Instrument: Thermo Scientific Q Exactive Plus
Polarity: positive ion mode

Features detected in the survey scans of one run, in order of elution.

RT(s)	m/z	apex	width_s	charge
80	385.1601	7.0e5	8	-
80	420.2085	6.3e5	4	-
80	288.1915	5.1e5	4	-
81	161.0808	4.0e6	4	1
81	95.0490	3.8e6	4	-
81	125.0596	1.7e6	4	-
81	107.0489	1.1e6	5	-
81	183.0784	8.5e5	4	-
81	137.0595	6.8e5	5	-
81	506.1859	6.0e5	4	-
81	240.1803	5.5e5	9	-
81	267.1700	4.6e5	24	-
81	381.1864	4.6e5	12	-
82	247.1287	3.9e6	4	1
82	205.1182	2.5e6	4	-
82	268.1038	2.3e6	4	1
82	233.1494	2.3e6	4	1
82	363.1546	1.8e6	4	1
82	423.1467	1.1e6	6	1
82	208.0636	8.3e5	4	-
82	744.2910	7.6e5	5	1
82	118.0650	5.8e5	5	-
82	439.1206	5.5e5	9	-
82	486.1710	5.5e5	4	-
82	131.0703	4.7e5	174	-
82	264.0899	8.8e5	5	-
82	305.0976	8.2e5	5	-
82	272.1237	6.9e5	7	-
82	235.5888	5.6e5	4	-
83	401.1649	3.9e6	5	1
83	98.5119	1.9e6	11	-
83	188.1153	1.8e6	5	2
84	176.0917	1.2e6	5	-
84	441.1532	1.1e6	6	1
84	142.1226	8.2e5	5	-
84	240.0865	7.7e5	6	-
85	497.1969	2.7e6	5	1
85	167.0895	2.4e6	19	-
85	221.0920	1.2e6	5	-
86	532.2591	2.4e6	7	1
86	232.1291	1.6e6	5	-
86	314.1231	7.6e5	12	-
86	286.1395	6.6e5	11	-
86	189.1232	4.6e6	5	1
86	262.0379	4.6e6	5	1
86	138.0912	4.2e6	4	-
86	246.1447	2.6e6	5	1
87	152.0566	3.9e6	4	-
87	241.1544	3.8e6	22	-
87	340.1963	9.3e5	12	-
87	442.2277	7.8e5	5	1
87	226.1548	7.0e5	5	-
87	393.1319	5.3e5	4	-
88	294.1180	2.7e6	5	1
88	101.0232	1.7e6	6	-
88	276.1076	1.6e6	5	1
88	132.0943	1.4e6	6	-
88	132.1113	1.1e6	5	-
88	132.0520	8.5e5	6	-
88	276.1553	5.7e5	6	-
88	425.2124	5.6e5	4	-
89	132.1083	2.8e6	13	-
89	134.1059	2.7e6	5	1
89	133.0990	2.7e6	6	1
89	134.1080	1.4e6	5	-
89	319.1497	1.1e6	5	-
89	206.1022	8.0e5	6	-
89	260.1967	7.1e5	4	-
89	115.0752	6.9e5	6	-
89	147.0761	6.6e5	5	-
89	431.2015	6.4e5	5	-
89	136.0215	6.1e5	629	-
89	409.1810	6.1e5	12	1
89	129.0655	5.1e5	5	-
89	269.0877	2.5e6	5	1
89	355.1496	1.5e6	5	1
89	188.0552	1.2e6	5	1
89	170.0446	8.7e5	6	-
89	142.0496	6.5e5	6	-
90	162.0549	3.0e6	6	1
90	219.1338	2.2e6	5	1
90	224.0552	1.5e6	5	-
90	103.0541	1.5e6	15	-
90	129.1021	1.4e6	5	-
90	406.1714	1.2e6	4	-
90	206.0446	8.1e5	5	-
90	117.0545	7.4e5	8	-
90	132.0658	5.4e5	6	-
90	422.2126	4.4e5	12	-
91	146.0632	1.9e6	3	-
91	93.0698	5.0e5	6	-
91	435.2083	4.8e5	5	-
91	334.1603	4.8e5	5	-
92	426.1533	1.4e6	10	1
93	233.1129	4.5e6	5	1
93	151.0613	2.6e6	6	1
93	88.0757	2.5e6	21	-
93	315.1771	5.7e5	5	-
93	132.1498	4.4e5	9	-
94	229.1182	3.8e6	5	1
